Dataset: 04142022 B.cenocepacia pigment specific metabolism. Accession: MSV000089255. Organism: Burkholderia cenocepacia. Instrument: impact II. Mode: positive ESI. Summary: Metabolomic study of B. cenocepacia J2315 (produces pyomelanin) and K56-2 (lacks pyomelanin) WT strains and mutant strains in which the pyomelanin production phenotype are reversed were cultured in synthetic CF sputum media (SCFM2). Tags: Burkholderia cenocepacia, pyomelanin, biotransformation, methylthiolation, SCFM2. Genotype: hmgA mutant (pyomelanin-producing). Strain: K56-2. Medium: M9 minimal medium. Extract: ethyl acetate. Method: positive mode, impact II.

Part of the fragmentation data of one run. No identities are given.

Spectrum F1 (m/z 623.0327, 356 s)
<moz>125.9912 269.9386 275.1958 289.9436 291.9385 329.9552 331.9550 351.9612 393.9712 413.9757 415.9738 455.9878 475.9952 477.9878 540.0063 558.0170 623.0317</moz>
<height>180 94 112 233 102 93 213 184 375 202 170 270 275 325 691 281 999</height>

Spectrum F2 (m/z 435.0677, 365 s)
<moz>145.0545 194.0453 224.0177 238.0639 242.0605 246.0562 259.0632 272.0674 288.0606 289.0682 290.0776 291.0474 301.0688 302.0765 303.0442 307.0456 308.0528 310.0321 323.0391 336.0459 337.0530 338.0592 339.0303 354.0550 355.0599 367.0580 385.0682 435.0674</moz>
<height>125 253 53 48 57 61 128 79 110 144 78 54 123 279 48 110 62 85 50 153 71 218 178 999 53 185 254 466</height>

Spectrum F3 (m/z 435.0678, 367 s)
<moz>145.0550 192.0300 194.0455 224.0188 246.0574 254.0941 259.0633 272.0684 288.0610 289.0692 290.0778 301.0692 302.0773 307.0456 308.0533 310.0341 320.0511 336.0441 337.0544 338.0608 339.0330 352.0375 353.0502 354.0551 355.0604 367.0576 385.0695 435.0674</moz>
<height>106 49 245 82 50 62 122 71 102 163 57 115 262 116 64 68 61 119 77 183 195 67 60 999 56 171 222 403</height>

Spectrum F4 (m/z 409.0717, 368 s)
<moz>136.0615 137.0610 209.0366 223.0114 238.0345 258.9940 272.0213 274.0175</moz>
<height>999 154 195 127 123 88 53 376</height>

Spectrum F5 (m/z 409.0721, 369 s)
<moz>136.0616 137.0611 209.0365 223.0103 238.0337 258.9946 274.0182</moz>
<height>999 169 204 118 105 85 382</height>

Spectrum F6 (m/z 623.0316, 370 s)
<moz>125.9909 289.9421 329.9580 331.9530 351.9607 393.9702 413.9780 415.9728 455.9868 475.9930 477.9885 540.0055 541.0073 558.0164 623.0320</moz>
<height>154 174 105 274 193 479 256 181 303 303 367 786 119 227 999</height>

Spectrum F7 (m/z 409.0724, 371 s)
<moz>136.0614 137.0628 209.0359 223.0105 238.0347 258.9951 272.0217 274.0182</moz>
<height>999 184 192 187 118 96 51 305</height>

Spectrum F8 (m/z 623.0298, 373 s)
<moz>125.9922 289.9417 290.9254 311.9474 331.9529 351.9604 353.9561 373.9632 393.9714 413.9781 415.9732 455.9893 475.9943 477.9904 540.0042 541.0060 558.0164 623.0308</moz>
<height>122 211 123 115 327 316 112 121 481 250 212 252 396 433 864 113 306 999</height>

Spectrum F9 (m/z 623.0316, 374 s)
<moz>125.9909 248.9785 269.9370 289.9431 291.9373 311.9466 329.9613 331.9545 333.9493 351.9615 352.9447 393.9702 413.9789 415.9722 455.9870 457.9861 475.9952 477.9904 540.0052 558.0166 623.0316</moz>
<height>121 93 124 146 105 87 101 256 103 224 110 388 231 198 224 106 302 401 839 307 999</height>

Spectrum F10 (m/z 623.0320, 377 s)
<moz>125.9924 267.9405 269.9367 289.9416 290.9267 291.9382 331.9540 351.9600 393.9712 395.9668 413.9778 415.9717 455.9874 475.9929 477.9896 540.0060 541.0083 558.0153 623.0319</moz>
<height>77 77 131 182 84 91 219 166 311 82 181 113 260 215 327 586 94 198 999</height>

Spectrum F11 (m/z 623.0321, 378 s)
<moz>269.9368 289.9443 291.9372 331.9529 351.9591 353.9561 393.9717 413.9792 415.9707 455.9867 475.9918 477.9893 540.0051 541.0088 558.0148 623.0316</moz>
<height>105 162 81 259 198 100 311 269 214 223 326 322 754 83 265 999</height>

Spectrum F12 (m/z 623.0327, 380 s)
<moz>125.9913 287.9469 289.9439 290.9278 311.9467 331.9532 351.9585 353.9539 393.9715 413.9760 415.9724 455.9867 475.9946 477.9893 540.0080 558.0181 623.0316</moz>
<height>94 89 132 95 89 243 132 96 345 203 179 227 266 415 702 272 999</height>

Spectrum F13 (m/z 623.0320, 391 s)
<moz>125.9915 269.9365 289.9435 290.9263 291.9411 329.9599 331.9522 333.9482 351.9615 393.9690 413.9737 415.9719 455.9870 475.9928 477.9900 540.0056 558.0158 623.0331</moz>
<height>106 124 194 108 116 87 259 107 159 324 216 165 263 317 412 767 211 999</height>

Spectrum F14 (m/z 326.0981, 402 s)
<moz>85.0757 130.0671 145.0223 147.0365 160.0417 176.0348 177.0432 178.0493 190.0513 192.0299 193.0369 206.0451 207.0534 210.0031 224.0198 225.0267 227.0063 240.0328 242.0295 326.0977</moz>
<height>392 64 53 43 42 157 169 43 55 109 88 48 71 72 41 132 131 87 999 220</height>

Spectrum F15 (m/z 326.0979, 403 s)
<moz>85.0758 130.0669 176.0355 177.0432 178.0509 192.0302 193.0379 207.0532 210.0038 225.0260 227.0057 240.0338 242.0291 326.0974</moz>
<height>338 61 154 136 49 108 71 67 54 105 136 77 999 191</height>

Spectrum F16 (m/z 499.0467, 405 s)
<moz>307.0440 316.0565 338.0246 348.0448 349.0137 350.0225 353.9789 366.0568 367.0226 367.9960 370.0101 382.0150 382.9800 384.0299 384.9989 386.0075 398.0032 399.0076 400.9897 402.0376 416.0141 417.0215 418.0330 419.0422 431.0376 449.0473 497.0511 499.0455</moz>
<height>37 85 71 339 70 58 42 85 98 53 65 59 190 141 85 70 106 72 159 117 96 43 427 111 219 180 112 999</height>

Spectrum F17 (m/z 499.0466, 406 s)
<moz>258.0230 316.0566 338.0244 348.0439 349.0127 350.0235 366.0554 366.9932 367.0204 367.9991 370.0105 382.9799 384.0271 385.0002 386.0063 398.0016 400.9892 402.0391 416.0141 418.0340 419.0402 431.0373 449.0479 497.0490 499.0461</moz>
<height>44 71 54 277 78 64 68 48 139 73 63 206 127 76 59 92 111 83 84 319 121 202 199 101 999</height>

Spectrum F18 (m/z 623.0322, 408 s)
<moz>125.9911 269.9389 289.9445 299.1786 331.9534 351.9594 393.9711 413.9784 415.9725 455.9868 475.9958 477.9899 540.0078 558.0179 623.0311</moz>
<height>133 122 191 100 313 178 376 248 198 207 336 358 677 273 999</height>

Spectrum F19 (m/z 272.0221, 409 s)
<moz>85.0465 96.0709 130.0395 131.0468 132.0538 145.0621 159.0366 165.0147 180.0373 194.0130 195.0206 207.0419 209.0360 210.0040 214.9730 221.0147 222.0073 223.0107 224.0204 225.0266 236.0399 238.0340 241.9757 243.9708 256.9977 257.9868 258.9950 272.0230</moz>
<height>117 162 392 427 138 229 159 202 219 440 174 151 835 233 141 177 149 999 311 123 132 742 194 700 111 112 389 253</height>

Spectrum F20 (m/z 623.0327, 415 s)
<moz>125.9909 264.0114 289.9426 331.9541 351.9587 393.9716 413.9773 415.9706 455.9890 475.9929 477.9899 540.0061 558.0183 623.0319</moz>
<height>126 100 145 347 151 462 290 212 243 321 437 756 304 999</height>

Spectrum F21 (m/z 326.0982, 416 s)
<moz>85.0758 130.0674 145.0212 147.0371 158.0623 160.0408 163.0306 176.0348 177.0436 178.0502 192.0298 193.0384 207.0533 210.0033 225.0268 227.0059 240.0331 242.0293 326.0978</moz>
<height>389 80 52 56 48 44 44 168 126 54 126 81 64 50 119 140 69 999 175</height>

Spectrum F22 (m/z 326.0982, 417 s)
<moz>85.0761 130.0680 145.0215 147.0372 158.0627 160.0402 163.0314 176.0352 177.0434 192.0305 193.0394 206.0475 207.0538 210.0043 225.0273 227.0072 240.0343 242.0295 326.0987</moz>
<height>391 61 43 62 47 54 44 167 119 125 101 43 71 51 152 133 67 999 216</height>

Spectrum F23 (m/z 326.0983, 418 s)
<moz>85.0758 130.0677 147.0375 163.0314 176.0355 177.0431 192.0305 193.0388 207.0545 225.0259 227.0066 242.0294 326.0984</moz>
<height>372 54 66 43 196 167 181 66 84 135 130 999 213</height>

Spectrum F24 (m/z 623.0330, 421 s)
<moz>125.9901 289.9432 331.9540 351.9589 393.9704 413.9764 415.9708 455.9872 475.9938 477.9888 540.0065 558.0170 623.0333</moz>
<height>108 147 214 129 372 248 184 221 324 301 684 279 999</height>

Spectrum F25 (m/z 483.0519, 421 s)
<moz>302.0755 305.0303 307.0457 315.0439 322.0298 334.0291 335.0377 336.0450 340.0063 348.0450 349.0531 350.0593 352.0389 355.0289 369.0038 370.0119 383.0266 384.0278 385.0365 386.0421 387.0163 400.0390 401.0343 402.0384 415.0416 416.0494 433.0518 483.0513</moz>
<height>69 108 93 259 82 123 89 72 69 84 105 439 81 129 140 123 73 375 239 70 77 81 67 999 260 83 652 366</height>

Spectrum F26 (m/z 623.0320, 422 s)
<moz>125.9912 269.9367 287.9452 289.9436 291.9374 331.9536 351.9586 393.9705 413.9777 415.9723 455.9867 457.9872 475.9940 477.9899 540.0065 558.0180 623.0320</moz>
<height>122 140 110 201 184 272 173 384 287 177 346 136 329 391 872 279 999</height>

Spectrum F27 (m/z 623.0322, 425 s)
<moz>269.9364 287.9470 289.9421 331.9537 351.9608 393.9699 413.9762 415.9717 455.9860 475.9951 477.9895 540.0063 558.0161 623.0314</moz>
<height>100 108 123 241 132 362 156 183 203 259 320 619 221 999</height>

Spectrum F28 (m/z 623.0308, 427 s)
<moz>289.9423 291.9373 331.9522 351.9600 393.9703 413.9760 415.9725 455.9879 475.9930 477.9889 540.0046 558.0163 623.0305</moz>
<height>207 124 218 171 447 206 246 231 293 372 671 271 999</height>

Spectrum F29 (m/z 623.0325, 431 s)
<moz>125.9910 186.9638 269.9373 331.9538 351.9603 393.9716 413.9774 415.9720 455.9881 475.9942 477.9877 540.0065 558.0164 623.0325</moz>
<height>121 100 153 235 208 446 181 164 244 307 467 811 313 999</height>

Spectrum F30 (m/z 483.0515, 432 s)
<moz>193.0374 242.0299 302.0759 305.0297 307.0469 322.0296 334.0287 335.0372 336.0439 340.0070 348.0460 349.0525 350.0596 355.0294 369.0056 370.0123 383.0197 384.0281 385.0356 386.0433 387.0146 400.0411 401.0343 402.0381 415.0418 416.0492 433.0523 483.0516</moz>
<height>57 98 66 71 92 71 99 67 64 66 70 84 394 133 122 92 66 352 243 68 83 105 73 999 246 65 600 334</height>

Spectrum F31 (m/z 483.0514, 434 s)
<moz>242.0294 305.0308 307.0456 322.0292 334.0286 335.0370 336.0443 348.0446 349.0521 350.0598 352.0396 355.0299 369.0046 370.0130 371.0203 382.0103 384.0278 385.0360 386.0427 387.0154 400.0418 401.0362 402.0385 415.0419 416.0497 431.0567 433.0518 483.0518</moz>
<height>83 95 76 80 110 79 73 83 99 394 71 116 121 116 61 65 370 233 85 81 118 80 999 236 69 62 650 335</height>

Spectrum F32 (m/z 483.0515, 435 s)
<moz>242.0295 302.0778 305.0310 307.0463 322.0295 334.0291 335.0371 336.0448 348.0458 349.0521 350.0603 351.0286 352.0392 355.0304 369.0054 370.0125 383.0204 384.0286 385.0363 386.0431 387.0153 400.0406 401.0343 402.0386 415.0417 416.0502 433.0523 483.0515</moz>
<height>100 60 82 83 75 102 83 73 87 95 413 65 69 129 134 117 63 369 258 78 77 118 65 999 265 79 627 361</height>

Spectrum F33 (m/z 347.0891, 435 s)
<moz>190.0311 236.1077 265.1038 271.0829 290.0833 299.0773 300.0809 318.0918 329.0782 347.0891</moz>
<height>80 42 46 77 52 65 999 267 417 497</height>

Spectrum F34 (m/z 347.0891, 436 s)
<moz>166.0780 190.0310 236.1066 271.0816 290.0842 299.0771 300.0806 318.0902 329.0790 347.0895</moz>
<height>51 147 51 101 117 71 999 322 461 559</height>

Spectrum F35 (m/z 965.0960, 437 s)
<moz>242.0293 384.0288 385.0367 400.0426 401.0360 402.0384 415.0422 416.0502 431.0578 433.0527 481.0552 482.0490 483.0511 484.0561</moz>
<height>54 68 40 90 42 762 229 42 44 322 179 68 999 47</height>

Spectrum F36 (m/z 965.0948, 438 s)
<moz>242.0301 384.0292 400.0424 402.0382 415.0420 433.0522 481.0554 482.0505 483.0513</moz>
<height>46 64 83 657 192 333 145 63 999</height>

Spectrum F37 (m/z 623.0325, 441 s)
<moz>125.9913 289.9422 290.9257 331.9530 351.9602 393.9702 413.9771 415.9706 455.9874 475.9915 477.9903 540.0052 558.0136 623.0300</moz>
<height>132 178 145 215 141 318 208 207 217 306 339 582 191 999</height>

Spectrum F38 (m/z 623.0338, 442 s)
<moz>269.9355 287.9452 289.9443 290.9269 291.9414 331.9526 333.9473 351.9606 352.9466 393.9703 413.9764 415.9725 455.9874 475.9930 477.9897 540.0062 541.0073 558.0165 623.0323</moz>
<height>128 114 168 95 112 251 99 132 100 393 266 229 251 270 334 737 142 253 999</height>

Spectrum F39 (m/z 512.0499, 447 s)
<moz>176.0359 177.0439 192.0303 193.0388 207.0523 225.0273 227.0079 242.0299 351.0276 382.0077 384.9974 400.0202 444.0412 462.0505 494.0395 512.0509</moz>
<height>116 101 65 89 41 77 77 999 71 107 107 83 104 170 103 206</height>

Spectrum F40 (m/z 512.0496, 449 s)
<moz>176.0349 177.0437 178.0513 192.0290 193.0375 207.0538 225.0276 227.0051 240.0346 242.0295 382.0070 384.9969 400.0195 444.0389 462.0489 494.0427 512.0504</moz>
<height>102 78 48 64 65 50 62 80 60 999 56 69 77 62 152 78 148</height>

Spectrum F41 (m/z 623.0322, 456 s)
<moz>125.9912 269.9367 287.9494 289.9436 290.9280 291.9370 311.9491 331.9550 349.9658 351.9589 353.9568 373.9650 393.9697 413.9767 415.9737 455.9872 475.9946 477.9893 540.0068 558.0176 623.0329</moz>
<height>119 196 115 187 165 111 129 292 106 218 130 136 392 257 232 395 473 518 836 343 999</height>

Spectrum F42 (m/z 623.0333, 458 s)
<moz>125.9912 269.9374 274.9329 289.9432 290.9279 329.9608 331.9538 351.9611 373.9652 393.9698 413.9739 415.9720 455.9873 475.9942 477.9898 540.0068 558.0149 623.0316</moz>
<height>142 128 90 140 132 106 218 144 101 367 230 203 197 277 341 724 288 999</height>

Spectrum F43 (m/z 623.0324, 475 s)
<moz>125.9916 289.9424 290.9290 331.9522 351.9619 393.9704 413.9766 415.9716 455.9887 475.9949 477.9890 540.0051 558.0140 623.0323</moz>
<height>76 144 84 178 148 389 208 154 226 266 314 612 220 999</height>

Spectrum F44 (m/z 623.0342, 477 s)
<moz>289.9441 290.9263 331.9536 351.9601 393.9706 413.9782 415.9714 455.9882 475.9944 477.9896 540.0065 558.0170 623.0311</moz>
<height>164 106 262 128 360 256 198 328 279 452 749 299 999</height>

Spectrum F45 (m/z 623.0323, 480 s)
<moz>125.9913 269.9380 287.9478 289.9445 290.9276 291.9371 331.9542 351.9598 353.9576 393.9695 413.9753 415.9710 455.9880 475.9940 477.9902 540.0050 558.0174 623.0316</moz>
<height>124 127 111 155 182 103 250 224 125 441 240 150 332 291 448 759 304 999</height>

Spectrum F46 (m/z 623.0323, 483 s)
<moz>269.9366 274.9330 289.9433 290.9290 309.9522 329.9597 331.9542 351.9594 393.9696 413.9788 415.9749 455.9872 475.9922 477.9884 540.0062 541.0084 558.0164 623.0333</moz>
<height>117 83 111 96 92 88 240 197 351 227 141 211 308 423 701 99 280 999</height>

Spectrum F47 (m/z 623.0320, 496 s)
<moz>125.9913 269.9373 289.9422 291.9407 331.9541 351.9583 393.9702 413.9767 415.9718 455.9861 475.9940 477.9893 540.0070 558.0158 623.0327</moz>
<height>99 96 112 112 226 113 364 166 178 223 229 318 628 255 999</height>

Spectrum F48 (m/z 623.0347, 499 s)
<moz>125.9912 186.9642 269.9366 287.9481 289.9433 331.9531 333.9500 351.9602 373.9640 393.9705 413.9769 415.9723 455.9895 475.9943 477.9910 540.0056 558.0164 623.0305</moz>
<height>114 96 108 135 187 259 115 140 95 428 235 165 293 307 449 834 267 999</height>

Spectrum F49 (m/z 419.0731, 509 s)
<moz>119.0490 178.0508 242.0928 243.1009 244.0758 245.0850 259.0630 260.0703 261.0779 273.0780 274.0836 280.0632 288.0616 289.0687 290.0774 291.0844 292.0917 302.0760 303.0854 307.0424 309.0616 320.0500 322.0652 336.0627 337.0561 338.0601 351.0639 369.0742</moz>
<height>110 153 125 79 63 46 110 41 167 58 90 82 86 110 137 127 68 73 113 50 278 75 48 79 59 999 151 79</height>

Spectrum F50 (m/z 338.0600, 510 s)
<moz>143.0057 204.0574 218.0703 225.0949 226.0968 230.0648 242.0933 243.1002 245.0841 257.0836 259.0623 261.0787 273.0804 274.0835 288.0621 289.0712 290.0766 291.0839 292.0924 302.0769 303.0865 309.0619 320.0506 338.0601</moz>
<height>55 76 138 103 48 89 199 73 51 68 135 193 90 245 160 88 276 81 65 128 78 235 62 999</height>

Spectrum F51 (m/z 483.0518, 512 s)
<moz>195.0197 290.0433 323.0406 337.0543 338.0618 340.0079 347.0361 348.0428 349.0514 350.0209 350.0600 351.0280 353.0102 355.9962 365.0432 369.0044 382.0084 383.0090 384.0291 384.9954 386.0439 400.0188 402.0377 413.0446 414.0387 415.0411 433.0523 483.0503</moz>
<height>66 96 60 56 58 83 59 157 102 69 196 149 75 59 75 201 428 79 445 424 57 323 522 96 83 999 220 167</height>
